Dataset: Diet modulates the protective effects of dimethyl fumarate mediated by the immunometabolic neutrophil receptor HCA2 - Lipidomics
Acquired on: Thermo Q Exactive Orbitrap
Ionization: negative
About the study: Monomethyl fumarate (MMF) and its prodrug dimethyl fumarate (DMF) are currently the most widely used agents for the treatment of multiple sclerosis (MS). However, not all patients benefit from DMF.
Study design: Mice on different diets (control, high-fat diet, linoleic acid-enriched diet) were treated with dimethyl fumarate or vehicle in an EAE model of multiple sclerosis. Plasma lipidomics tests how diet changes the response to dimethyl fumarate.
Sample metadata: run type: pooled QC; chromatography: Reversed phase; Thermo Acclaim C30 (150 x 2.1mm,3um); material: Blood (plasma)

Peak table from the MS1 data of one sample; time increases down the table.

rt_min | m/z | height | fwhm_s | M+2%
18.68 | 850.823 | 1.3e5 | 101 | 40
18.68 | 728.863 | 1.2e5 | 89 | -
18.68 | 673.879 | 1.1e5 | 92 | -
18.68 | 796.851 | 9.3e4 | 84 | -
18.68 | 743.602 | 8.9e4 | 11 | -
18.68 | 986.799 | 8.8e4 | 94 | -
18.68 | 698.876 | 8.2e4 | 92 | -
18.68 | 630.888 | 8.1e4 | 100 | -
18.68 | 741.867 | 7.4e4 | 89 | -
18.68 | 636.832 | 6.1e4 | 19 | -
18.68 | 1000.814 | 6.0e4 | 84 | 49
18.68 | 568.843 | 5.9e4 | 19 | -
18.68 | 704.820 | 5.7e4 | 87 | -
18.68 | 809.854 | 5.5e4 | 96 | -
18.68 | 603.919 | 5.5e4 | 108 | -
18.68 | 562.901 | 5.3e4 | 17 | -
18.68 | 762.854 | 4.7e4 | 100 | -
18.68 | 582.883 | 4.6e4 | 56 | -
18.68 | 650.871 | 4.5e4 | 18 | -
18.68 | 604.875 | 4.3e4 | 36 | -
18.68 | 1068.800 | 4.2e4 | 99 | -
18.68 | 694.868 | 4.1e4 | 34 | -
18.68 | 570.840 | 4.0e4 | 17 | -
18.68 | 306.920 | 3.9e4 | 14 | -
18.68 | 374.908 | 3.9e4 | 14 | -
18.68 | 780.880 | 3.9e4 | 86 | -
18.68 | 740.850 | 3.8e4 | 91 | -
18.68 | 514.896 | 3.5e4 | 19 | -
18.68 | 672.863 | 3.5e4 | 31 | -
18.68 | 755.882 | 3.4e4 | 89 | -
18.73 | 806.880 | 2.5e5 | 122 | -
18.73 | 928.840 | 2.0e5 | 99 | -
18.73 | 782.835 | 1.9e5 | 99 | 33
18.73 | 942.855 | 1.6e5 | 113 | -
18.73 | 918.811 | 1.1e5 | 86 | -
18.73 | 991.796 | 9.3e4 | 31 | -
18.73 | 932.827 | 8.0e4 | 97 | -
18.73 | 766.864 | 6.5e4 | 105 | -
18.73 | 1132.803 | 5.3e4 | 104 | -
18.73 | 1054.786 | 5.2e4 | 101 | -
